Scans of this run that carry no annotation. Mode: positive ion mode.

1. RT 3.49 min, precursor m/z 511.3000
<peaks>
133.0757/0.03
159.0956/0.03
208.0455/0.03
211.1306/0.04
335.2266/0.04
453.2561/0.41
454.2611/0.11
455.2722/0.03
509.2686/0.07
511.3005/1.00
</peaks>

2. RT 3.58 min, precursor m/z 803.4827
<peaks>
129.0653/0.10
145.0253/0.07
163.0397/0.08
407.3267/0.07
425.3345/0.23
426.3429/0.11
443.3467/1.00
444.3494/0.28
461.3600/0.29
462.3641/0.11
</peaks>

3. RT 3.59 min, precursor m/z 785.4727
<peaks>
84.9979/0.18
137.0731/0.19
145.0254/0.21
155.0843/0.27
407.3235/0.27
425.3340/0.41
426.3394/0.20
443.3468/1.00
444.3542/0.33
785.4727/0.47
</peaks>

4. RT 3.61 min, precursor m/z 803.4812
<peaks>
129.0665/0.12
145.0271/0.09
385.3020/0.10
407.3214/0.08
425.3375/0.29
426.3397/0.07
443.3470/1.00
444.3516/0.37
461.3595/0.27
462.3647/0.12
</peaks>

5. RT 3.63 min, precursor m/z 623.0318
<peaks>
331.9439/0.12
393.9640/0.20
413.9711/0.16
415.9677/0.15
455.9841/0.19
475.9896/0.22
477.9850/0.35
540.0046/0.91
558.0159/0.30
623.0328/1.00
</peaks>

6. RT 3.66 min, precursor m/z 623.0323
<peaks>
331.9434/0.12
393.9645/0.24
413.9709/0.15
415.9669/0.12
455.9835/0.19
475.9897/0.22
477.9854/0.37
540.0037/0.92
558.0148/0.32
623.0313/1.00
</peaks>

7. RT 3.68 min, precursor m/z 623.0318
<peaks>
393.9646/0.19
413.9716/0.13
415.9669/0.11
455.9835/0.19
475.9898/0.21
477.9866/0.38
540.0046/0.95
541.0072/0.12
558.0152/0.32
623.0317/1.00
</peaks>

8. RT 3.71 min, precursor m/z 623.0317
<peaks>
155.0842/0.14
393.9635/0.20
413.9711/0.14
415.9670/0.13
455.9830/0.16
475.9898/0.21
477.9854/0.33
540.0042/0.85
558.0159/0.30
623.0318/1.00
</peaks>

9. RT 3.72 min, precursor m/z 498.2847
<peaks>
125.9964/1.00
159.0953/0.10
173.1136/0.06
319.2320/0.11
337.2428/0.30
338.2495/0.06
355.2547/0.22
356.2581/0.08
462.2598/0.08
480.2738/0.15
</peaks>

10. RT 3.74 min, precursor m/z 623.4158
<peaks>
155.0845/0.18
393.9638/0.23
413.9704/0.15
415.9662/0.13
455.9840/0.21
475.9901/0.24
477.9850/0.39
540.0037/1.00
558.0150/0.31
623.4158/0.16
</peaks>

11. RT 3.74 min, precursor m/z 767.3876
<peaks>
133.0770/0.20
267.1612/0.63
268.1641/0.15
285.1727/0.58
441.2588/1.00
442.2623/0.30
447.2329/0.17
459.2697/0.36
460.2730/0.13
593.2949/0.22
</peaks>

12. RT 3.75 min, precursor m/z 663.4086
<peaks>
107.0582/0.01
147.0936/0.01
247.1159/0.02
325.2192/0.01
467.3112/0.02
469.3245/0.03
501.3175/0.20
502.3210/0.06
661.3544/0.07
663.4092/1.00
</peaks>

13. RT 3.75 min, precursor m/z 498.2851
<peaks>
125.9967/1.00
159.0955/0.19
165.0700/0.09
173.1114/0.14
331.0712/0.21
337.2455/0.08
353.2365/0.10
483.3066/0.15
495.2787/0.11
496.2691/0.09
</peaks>

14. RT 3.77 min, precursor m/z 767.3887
<peaks>
133.0768/0.20
267.1610/0.80
268.1642/0.16
285.1737/0.58
286.1759/0.16
441.2581/1.00
442.2611/0.35
447.2367/0.27
459.2701/0.47
593.2965/0.19
</peaks>

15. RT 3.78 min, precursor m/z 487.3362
<peaks>
107.0581/0.16
119.0599/0.23
133.0768/0.18
135.0909/0.18
147.0935/0.20
159.0956/0.15
173.1122/0.19
187.1284/0.28
485.3169/0.16
487.3401/1.00
</peaks>

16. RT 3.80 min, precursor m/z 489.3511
<peaks>
95.0557/0.44
119.0589/0.34
133.0758/0.40
135.0921/0.39
145.0771/0.43
175.1277/0.35
187.1291/0.55
453.3307/0.54
487.3376/0.49
489.3552/1.00
</peaks>

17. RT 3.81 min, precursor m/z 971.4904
<peaks>
147.0414/0.17
205.1412/0.17
415.2956/0.20
423.3134/0.18
433.3046/0.64
434.3082/0.36
451.3165/1.00
452.3212/0.22
469.3278/0.61
487.3337/0.20
</peaks>

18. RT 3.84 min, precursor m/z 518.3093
<peaks>
133.0762/0.08
156.0423/0.12
161.1107/0.45
253.1796/0.12
271.1923/0.16
287.1866/0.13
289.2043/1.00
290.2086/0.13
515.3335/0.12
516.3314/0.09
</peaks>

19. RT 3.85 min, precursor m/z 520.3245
<peaks>
147.0932/0.07
156.0426/0.09
161.1109/0.51
162.1138/0.07
253.1812/0.11
271.1924/0.14
287.1894/0.06
289.2041/1.00
290.2071/0.22
520.3248/0.08
</peaks>

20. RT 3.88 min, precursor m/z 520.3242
<peaks>
147.9822/0.33
161.1119/0.45
253.1799/0.23
271.1926/0.14
289.2040/1.00
290.2077/0.29
461.2415/0.14
486.2626/0.17
517.2751/0.16
517.3136/0.24
</peaks>

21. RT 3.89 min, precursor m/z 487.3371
<peaks>
119.0586/0.10
147.0944/0.14
159.0942/0.11
173.1126/0.19
187.1284/0.21
203.1257/0.10
469.3298/0.19
485.2794/0.11
485.3232/0.15
487.3375/1.00
</peaks>

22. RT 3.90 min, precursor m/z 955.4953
<peaks>
140.9941/0.04
435.3208/0.25
436.3242/0.08
453.3313/1.00
454.3357/0.33
455.3398/0.05
471.3432/0.34
472.3467/0.13
629.3690/0.06
953.4373/0.05
</peaks>

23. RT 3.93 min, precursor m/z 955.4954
<peaks>
129.0291/0.04
435.3202/0.27
436.3229/0.08
453.3320/1.00
454.3355/0.30
455.3426/0.08
471.3439/0.31
472.3476/0.10
473.3442/0.04
611.3574/0.05
</peaks>

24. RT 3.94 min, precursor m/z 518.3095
<peaks>
133.0766/0.46
145.0770/0.12
161.0755/0.12
285.1735/1.00
286.1744/0.22
287.1867/0.28
515.2575/0.13
515.3315/0.53
516.2937/0.12
516.3247/0.15
</peaks>

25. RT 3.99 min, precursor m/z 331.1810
<peaks>
145.0405/0.16
159.0594/0.25
171.0607/0.17
203.0887/1.00
204.0921/0.10
215.0888/0.11
229.1063/0.09
285.1335/0.09
313.1682/0.15
331.1814/0.33
</peaks>

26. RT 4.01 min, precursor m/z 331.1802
<peaks>
145.0431/0.12
157.0419/0.12
159.0611/0.16
171.0595/0.24
203.0887/1.00
204.0913/0.15
215.0887/0.24
227.1292/0.11
313.1671/0.14
331.1797/0.27
</peaks>

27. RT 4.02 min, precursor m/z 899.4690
<peaks>
129.0303/0.45
147.0424/0.39
239.0751/0.30
253.1813/1.00
254.1848/0.33
271.1924/0.91
427.2782/0.62
445.2932/0.58
607.3490/0.48
753.4128/0.20
</peaks>

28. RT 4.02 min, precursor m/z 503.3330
<peaks>
119.0582/0.20
175.1290/0.17
189.1429/0.24
203.1256/0.17
219.1203/0.16
455.3078/0.16
483.3060/0.24
485.3183/0.19
501.3162/1.00
503.3311/0.30
</peaks>

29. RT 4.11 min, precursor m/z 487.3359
<peaks>
119.0596/0.18
133.0769/0.17
161.1096/0.22
173.1125/0.24
175.1273/0.19
187.1273/0.17
189.1447/0.15
233.1366/0.16
469.3282/0.17
487.3396/1.00
</peaks>

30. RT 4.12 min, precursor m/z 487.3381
<peaks>
109.0732/0.20
121.0745/0.18
133.0766/0.24
135.0922/0.21
159.0957/0.20
173.1116/0.22
175.1275/0.28
187.1290/0.30
261.1340/0.16
487.3396/1.00
</peaks>

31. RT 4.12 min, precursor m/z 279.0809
<peaks>
173.0316/0.11
201.0291/1.00
202.0353/0.08
219.0410/0.74
220.0436/0.09
279.0806/0.73
</peaks>

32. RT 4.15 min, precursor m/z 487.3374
<peaks>
121.0749/0.18
133.0759/0.21
161.1120/0.20
173.1116/0.20
175.1289/0.20
177.0718/0.28
233.1356/0.18
317.2367/0.23
485.3118/0.18
487.3384/1.00
</peaks>

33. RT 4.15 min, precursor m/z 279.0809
<peaks>
133.0759/0.06
173.0310/0.12
191.0708/0.05
201.0285/1.00
202.0290/0.15
219.0403/0.69
220.0456/0.08
279.0822/0.67
</peaks>

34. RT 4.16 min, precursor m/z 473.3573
<peaks>
109.0733/0.21
133.0754/0.22
145.0780/0.20
147.0947/0.20
159.0961/0.16
175.1273/0.16
187.1291/0.22
189.1452/0.15
457.3272/0.17
473.3589/1.00
</peaks>

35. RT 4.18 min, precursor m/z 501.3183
<peaks>
135.0928/0.17
159.0948/0.18
175.1278/0.21
190.0309/0.24
453.2921/0.20
483.3037/0.23
485.3280/0.18
498.3247/0.63
499.3333/1.00
501.3143/0.67
</peaks>

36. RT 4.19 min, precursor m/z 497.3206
<peaks>
107.0574/0.02
135.0934/0.02
147.0544/0.02
161.1087/0.02
173.1153/0.02
399.2093/0.03
435.2835/0.02
483.3061/0.03
495.2972/0.09
497.3194/1.00
</peaks>

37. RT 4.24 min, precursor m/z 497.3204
<peaks>
109.0738/0.06
127.0861/0.05
147.0923/0.05
173.1128/0.10
219.1216/0.13
265.1275/0.07
301.1661/0.05
453.2985/0.08
495.2956/0.05
497.3200/1.00
</peaks>

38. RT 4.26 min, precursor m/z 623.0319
<peaks>
331.9443/0.11
393.9637/0.18
413.9715/0.11
415.9656/0.12
455.9830/0.16
475.9911/0.16
477.9861/0.34
540.0040/0.83
558.0156/0.30
623.0318/1.00
</peaks>

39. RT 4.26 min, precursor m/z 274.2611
<peaks>
70.0327/0.02
79.0229/0.01
88.0448/0.10
102.0631/0.03
106.0583/0.13
212.2254/0.03
230.2331/0.02
256.2501/0.20
257.2516/0.03
274.2619/1.00
</peaks>

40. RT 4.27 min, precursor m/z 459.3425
<peaks>
95.0559/0.32
107.0581/0.27
109.0746/0.31
133.0766/0.37
137.1079/0.25
145.0774/0.29
155.0849/0.36
159.0951/0.38
187.1282/0.27
459.3424/1.00
</peaks>

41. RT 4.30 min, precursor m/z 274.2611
<peaks>
88.0461/0.13
105.0415/0.09
112.9638/0.05
148.9860/0.05
157.0806/0.06
256.2500/0.26
257.2524/0.05
274.2612/1.00
</peaks>

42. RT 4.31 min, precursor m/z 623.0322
<peaks>
331.9449/0.13
393.9644/0.24
413.9712/0.13
415.9665/0.13
455.9842/0.19
475.9903/0.22
477.9850/0.37
540.0036/0.90
558.0148/0.27
623.0320/1.00
</peaks>

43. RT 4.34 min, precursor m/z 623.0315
<peaks>
331.9440/0.13
393.9643/0.23
413.9722/0.14
415.9677/0.12
455.9830/0.21
475.9910/0.21
477.9854/0.39
540.0042/0.95
558.0150/0.32
623.0316/1.00
</peaks>

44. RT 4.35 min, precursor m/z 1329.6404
<peaks>
129.0292/0.18
147.0425/0.39
163.0379/0.30
279.0952/0.56
289.2046/0.21
309.1089/0.38
415.3166/0.64
433.3282/1.00
434.3284/0.26
595.3845/0.50
</peaks>

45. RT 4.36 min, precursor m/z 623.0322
<peaks>
393.9639/0.20
413.9712/0.12
415.9668/0.14
455.9826/0.19
475.9886/0.22
477.9861/0.34
540.0042/0.91
541.0083/0.12
558.0147/0.30
623.0316/1.00
</peaks>

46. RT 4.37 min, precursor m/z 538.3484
<peaks>
86.0657/0.06
104.0787/0.14
124.9745/0.05
184.0538/1.00
185.0579/0.06
520.3369/0.18
521.3416/0.05
</peaks>

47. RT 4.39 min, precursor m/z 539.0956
<peaks>
104.0790/0.08
124.9747/0.02
184.0542/0.51
185.0572/0.03
257.0317/0.02
270.0403/0.05
286.0370/0.03
520.3391/0.06
521.3418/0.02
539.0954/1.00
</peaks>

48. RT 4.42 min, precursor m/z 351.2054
<peaks>
159.0941/0.07
163.0875/0.14
207.0817/1.00
208.0856/0.14
222.1072/0.12
263.1102/0.21
264.1205/0.06
333.1967/0.07
349.1583/0.10
351.2076/0.11
</peaks>

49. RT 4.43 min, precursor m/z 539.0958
<peaks>
86.0651/0.02
124.9742/0.02
184.0541/0.61
185.0570/0.05
270.0392/0.04
286.0349/0.02
539.0956/1.00
</peaks>

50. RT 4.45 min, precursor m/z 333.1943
<peaks>
93.0418/0.13
95.0560/0.15
107.0575/0.14
109.0753/0.11
115.0142/0.13
207.0810/0.57
221.0996/0.15
308.0776/0.14
333.1924/1.00
</peaks>

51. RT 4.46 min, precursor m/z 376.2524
<peaks>
208.1273/0.06
209.1114/0.23
218.1139/0.06
275.1633/0.10
292.1908/0.32
293.1748/0.20
302.1759/0.39
303.1769/0.05
358.2408/0.06
376.2522/1.00
</peaks>

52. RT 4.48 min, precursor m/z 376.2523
<peaks>
126.0299/0.04
208.1262/0.05
209.1115/0.24
218.1125/0.08
275.1616/0.11
292.1916/0.26
293.1759/0.18
302.1758/0.31
303.1817/0.06
376.2525/1.00
</peaks>

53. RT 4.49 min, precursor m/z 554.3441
<peaks>
104.0789/0.22
184.0546/1.00
185.0575/0.08
312.1125/0.05
406.1922/0.07
424.2027/0.44
425.2055/0.08
520.3395/0.09
554.3475/0.05
</peaks>

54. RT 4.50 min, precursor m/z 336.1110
<peaks>
145.0768/0.03
308.0756/0.08
336.1110/1.00
</peaks>

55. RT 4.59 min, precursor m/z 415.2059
<peaks>
91.0237/0.04
107.0573/0.11
119.0596/1.00
120.0621/0.10
135.0565/0.19
161.1092/0.07
</peaks>

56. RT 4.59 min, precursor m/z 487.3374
<peaks>
187.1284/0.12
189.1458/0.16
205.1403/0.11
217.1427/0.11
423.3206/0.11
439.3174/0.18
441.3286/0.15
451.3187/0.11
485.3220/0.40
487.3384/1.00
</peaks>

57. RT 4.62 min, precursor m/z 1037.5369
<peaks>
147.0412/0.01
239.0772/0.01
254.1844/0.01
293.1085/0.01
294.1146/0.01
397.3070/0.01
416.3168/0.01
1035.0267/0.01
1035.5353/0.01
1037.5363/1.00
</peaks>

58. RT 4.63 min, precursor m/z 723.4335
<peaks>
84.9974/0.17
129.0293/0.32
147.0427/0.22
157.0783/0.10
159.0939/0.10
253.1813/1.00
254.1838/0.23
271.1922/0.24
579.3161/0.12
723.4313/0.27
</peaks>

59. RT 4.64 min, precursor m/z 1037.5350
<peaks>
147.0408/0.01
253.1792/0.01
257.0881/0.01
283.2294/0.01
293.1110/0.01
397.3028/0.01
415.3099/0.01
416.3187/0.01
1035.5247/0.01
1037.5352/1.00
</peaks>

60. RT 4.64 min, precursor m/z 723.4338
<peaks>
84.9970/0.14
129.0293/0.39
147.0412/0.22
157.0793/0.17
253.1811/1.00
254.1849/0.21
271.1915/0.22
579.3163/0.18
721.4197/0.14
723.4283/0.23
</peaks>

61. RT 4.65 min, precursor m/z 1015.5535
<peaks>
111.0163/0.34
129.0297/0.82
147.0419/0.63
239.0766/0.77
253.1826/0.63
271.1939/0.46
275.1022/0.34
293.1104/0.62
397.3029/0.92
415.3130/1.00
</peaks>

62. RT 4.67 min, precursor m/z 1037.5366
<peaks>
145.9853/0.02
159.0571/0.02
239.0768/0.02
293.1105/0.02
1037.5339/1.00
</peaks>

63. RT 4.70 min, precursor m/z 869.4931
<peaks>
84.9973/0.19
129.0292/0.52
147.0420/0.50
239.0767/0.29
253.1813/1.00
254.1837/0.29
271.1920/0.36
397.3026/0.35
415.3140/0.37
869.5016/0.24
</peaks>

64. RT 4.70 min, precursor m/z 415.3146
<peaks>
107.0579/0.19
119.0590/1.00
120.0614/0.13
121.0733/0.13
147.0935/0.16
157.0784/0.20
159.0969/0.29
253.1819/0.78
271.1928/0.78
272.1949/0.22
</peaks>

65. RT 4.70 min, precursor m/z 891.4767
<peaks>
135.0943/0.02
147.0418/0.02
161.1085/0.02
184.0540/0.11
437.1888/0.03
547.2947/0.02
889.5258/0.02
891.4766/1.00
</peaks>

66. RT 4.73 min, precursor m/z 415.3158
<peaks>
107.0591/0.10
119.0597/1.00
135.0562/0.20
145.0789/0.09
157.0824/0.07
159.0928/0.07
175.0919/0.08
211.1317/0.07
253.1788/0.23
271.1904/0.25
</peaks>

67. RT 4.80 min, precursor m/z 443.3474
<peaks>
133.0770/0.35
159.0948/0.42
175.0924/0.38
191.0872/0.40
285.1744/0.41
287.1877/0.50
399.3192/1.00
400.3228/0.41
425.3337/0.35
443.3482/0.51
</peaks>

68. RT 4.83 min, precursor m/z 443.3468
<peaks>
123.0905/0.30
133.0766/0.53
147.0937/0.35
157.0784/0.43
175.0918/0.45
191.0877/0.31
287.1900/0.36
381.3084/0.37
399.3183/1.00
443.3499/0.34
</peaks>

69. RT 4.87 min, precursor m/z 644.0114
<peaks>
173.0758/0.05
185.0222/0.06
479.3538/0.05
480.3504/0.05
641.2691/0.05
641.4033/1.00
642.4045/0.47
644.0098/0.11
</peaks>

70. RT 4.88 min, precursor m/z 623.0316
<peaks>
331.9438/0.10
393.9646/0.21
413.9702/0.14
415.9659/0.13
455.9831/0.17
475.9901/0.21
477.9860/0.30
540.0041/0.93
558.0148/0.29
623.0317/1.00
</peaks>

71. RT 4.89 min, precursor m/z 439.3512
<peaks>
95.0560/0.15
109.0745/0.16
119.0592/0.15
135.0929/0.20
147.0939/0.19
189.1445/0.44
191.1621/0.45
203.1624/1.00
204.1646/0.24
437.1871/0.19
</peaks>

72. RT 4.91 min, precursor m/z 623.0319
<peaks>
331.9452/0.12
393.9638/0.19
413.9700/0.12
415.9654/0.12
455.9833/0.14
475.9904/0.21
477.9858/0.36
540.0045/0.86
558.0153/0.29
623.0319/1.00
</peaks>

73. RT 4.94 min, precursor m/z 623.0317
<peaks>
331.9443/0.12
393.9633/0.24
413.9702/0.15
415.9662/0.14
455.9824/0.19
475.9895/0.20
477.9849/0.38
540.0037/0.98
558.0150/0.32
623.0320/1.00
</peaks>

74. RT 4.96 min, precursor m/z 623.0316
<peaks>
331.9441/0.11
393.9637/0.20
413.9707/0.13
415.9663/0.12
455.9825/0.19
475.9889/0.20
477.9857/0.35
540.0038/0.90
558.0143/0.30
623.0317/1.00
</peaks>

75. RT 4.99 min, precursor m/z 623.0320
<peaks>
331.9444/0.11
393.9644/0.21
413.9710/0.13
415.9666/0.12
455.9834/0.17
475.9905/0.20
477.9861/0.34
540.0042/0.88
558.0157/0.30
623.0317/1.00
</peaks>

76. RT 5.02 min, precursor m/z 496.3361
<peaks>
104.0789/0.24
124.9737/0.08
184.0534/1.00
185.0564/0.07
313.2622/0.06
325.2663/0.08
478.3226/0.07
493.3351/0.07
494.3308/0.05
496.3336/0.12
</peaks>

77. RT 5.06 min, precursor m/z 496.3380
<peaks>
104.0783/0.28
184.0536/1.00
185.0558/0.06
313.2621/0.05
325.2711/0.05
478.3297/0.04
493.3269/0.08
494.3260/0.05
496.3392/0.16
</peaks>

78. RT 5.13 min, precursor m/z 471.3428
<peaks>
135.0928/0.08
175.1279/0.10
189.1449/0.17
217.1419/0.10
235.1541/0.14
271.1920/0.07
407.3242/0.05
425.3352/0.19
426.3400/0.07
471.3421/1.00
</peaks>

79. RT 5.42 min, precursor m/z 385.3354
<peaks>
95.0546/0.14
97.0363/0.14
109.0733/0.17
149.1094/0.16
268.2866/1.00
269.2905/0.15
292.2881/0.31
310.2996/0.67
311.2976/0.27
385.3355/0.25
</peaks>

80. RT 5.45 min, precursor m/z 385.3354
<peaks>
95.0562/0.14
97.0716/0.12
109.0738/0.16
268.2872/1.00
269.2895/0.19
292.2871/0.27
293.2762/0.11
310.2993/0.62
311.2986/0.25
385.3340/0.26
</peaks>

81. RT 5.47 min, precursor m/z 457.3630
<peaks>
107.0570/0.34
109.0735/0.42
121.0765/0.33
133.0770/0.32
135.0929/0.40
161.1119/0.35
189.1455/0.55
191.1622/0.43
455.3467/0.31
457.3638/1.00
</peaks>

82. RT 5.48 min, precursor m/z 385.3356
<peaks>
97.0362/0.11
97.0725/0.11
109.0736/0.11
149.1105/0.10
268.2870/1.00
269.2898/0.19
292.2883/0.29
310.2998/0.57
311.2979/0.27
385.3357/0.15
</peaks>

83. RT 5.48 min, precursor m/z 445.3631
<peaks>
133.0767/0.24
145.0784/0.22
175.0914/0.49
191.0876/0.45
269.1762/0.31
287.1873/0.60
409.3391/0.37
427.3506/1.00
428.3547/0.30
445.3615/0.43
</peaks>

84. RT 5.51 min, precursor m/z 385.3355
<peaks>
95.0560/0.12
97.0356/0.12
97.0715/0.12
149.1095/0.09
268.2871/1.00
269.2920/0.18
292.2889/0.35
310.2995/0.54
311.2991/0.20
385.3352/0.19
</peaks>

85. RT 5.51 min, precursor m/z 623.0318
<peaks>
393.9634/0.21
413.9707/0.13
415.9661/0.13
455.9831/0.15
475.9904/0.19
477.9857/0.33
540.0048/0.84
541.0057/0.09
558.0162/0.30
623.0320/1.00
</peaks>

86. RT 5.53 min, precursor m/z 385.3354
<peaks>
95.0558/0.11
97.0355/0.10
149.1092/0.10
268.2864/1.00
269.2902/0.20
292.2886/0.31
293.2848/0.13
310.2994/0.59
311.2984/0.23
385.3339/0.15
</peaks>

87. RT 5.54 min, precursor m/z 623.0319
<peaks>
393.9635/0.18
413.9713/0.11
415.9673/0.12
455.9813/0.13
475.9895/0.17
477.9859/0.33
540.0043/0.88
541.0081/0.09
558.0151/0.27
623.0323/1.00
</peaks>

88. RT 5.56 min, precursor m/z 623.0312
<peaks>
331.9444/0.11
393.9634/0.19
413.9717/0.14
415.9674/0.15
455.9836/0.16
475.9897/0.21
477.9854/0.36
540.0036/0.94
558.0144/0.30
623.0319/1.00
</peaks>

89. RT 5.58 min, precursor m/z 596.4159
<peaks>
243.1040/0.03
547.2829/0.04
578.4095/0.07
593.2897/0.15
594.2924/0.10
594.4507/0.03
596.4171/1.00
</peaks>

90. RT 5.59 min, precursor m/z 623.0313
<peaks>
393.9628/0.22
413.9711/0.14
415.9662/0.12
455.9827/0.17
475.9892/0.21
477.9843/0.37
540.0040/1.00
541.0063/0.12
558.0159/0.34
623.0317/0.99
</peaks>

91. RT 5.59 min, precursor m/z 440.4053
<peaks>
95.0573/0.18
121.0744/0.17
123.0902/0.19
159.0955/0.18
161.1124/0.16
189.1443/0.15
283.2509/0.70
340.3114/1.00
341.3165/0.19
440.4023/0.47
</peaks>

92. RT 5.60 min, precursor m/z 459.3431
<peaks>
119.0595/0.16
121.0746/0.15
133.0776/0.12
157.0792/0.12
175.1289/0.21
199.1298/0.15
399.2833/1.00
400.2846/0.34
444.3811/0.14
459.3421/0.30
</peaks>

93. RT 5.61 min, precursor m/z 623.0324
<peaks>
331.9438/0.11
393.9643/0.19
413.9712/0.12
415.9671/0.12
455.9829/0.21
475.9891/0.20
477.9856/0.31
540.0046/0.83
558.0153/0.30
623.0318/1.00
</peaks>

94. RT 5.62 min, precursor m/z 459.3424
<peaks>
135.0925/0.26
145.0770/0.22
147.0951/0.22
149.1095/0.21
159.0942/0.25
191.1607/0.23
399.2833/1.00
400.2824/0.22
444.3776/0.27
459.3445/0.29
</peaks>

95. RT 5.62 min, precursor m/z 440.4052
<peaks>
105.0422/0.29
109.0733/0.29
135.0912/0.24
147.0955/0.26
191.1590/0.24
201.1447/0.24
283.2499/0.75
340.3113/1.00
341.3169/0.37
440.4037/0.42
</peaks>

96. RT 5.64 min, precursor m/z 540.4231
<peaks>
102.0626/0.11
123.0910/0.21
283.2507/0.43
284.2546/0.08
340.3123/1.00
341.3145/0.26
540.4248/0.24
</peaks>

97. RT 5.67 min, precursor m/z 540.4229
<peaks>
102.0645/0.13
123.0912/0.20
256.2531/0.05
283.2520/0.40
284.2523/0.05
340.3110/1.00
341.3156/0.29
366.3332/0.07
537.3563/0.05
540.4236/0.29
</peaks>

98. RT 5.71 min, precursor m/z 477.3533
<peaks>
95.0570/0.21
135.0931/0.25
137.0357/0.33
145.0769/0.22
157.0790/0.23
159.0945/0.38
251.0320/1.00
307.0982/0.80
363.1634/0.72
364.1649/0.34
</peaks>

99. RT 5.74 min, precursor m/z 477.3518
<peaks>
107.0581/0.22
137.0358/0.29
145.0786/0.15
157.0788/0.20
159.0955/0.30
251.0325/0.69
252.0364/0.17
307.0979/1.00
308.1015/0.16
363.1641/0.63
</peaks>

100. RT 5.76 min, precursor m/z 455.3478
<peaks>
119.0593/0.30
121.0754/0.23
133.0770/0.39
135.0933/0.36
147.0934/0.51
161.1112/0.43
189.1446/0.59
201.1458/0.63
203.1618/1.00
229.1800/0.22
</peaks>

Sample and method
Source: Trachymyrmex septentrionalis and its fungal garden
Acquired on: impact HD
Study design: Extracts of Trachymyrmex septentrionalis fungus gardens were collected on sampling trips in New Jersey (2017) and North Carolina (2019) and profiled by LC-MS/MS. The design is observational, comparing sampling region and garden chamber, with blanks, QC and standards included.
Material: fungus garden
Extract: dichloromethane:methanol 2:1
Chamber: top
Latitude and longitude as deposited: 39.75 N, 74.58 W
Title: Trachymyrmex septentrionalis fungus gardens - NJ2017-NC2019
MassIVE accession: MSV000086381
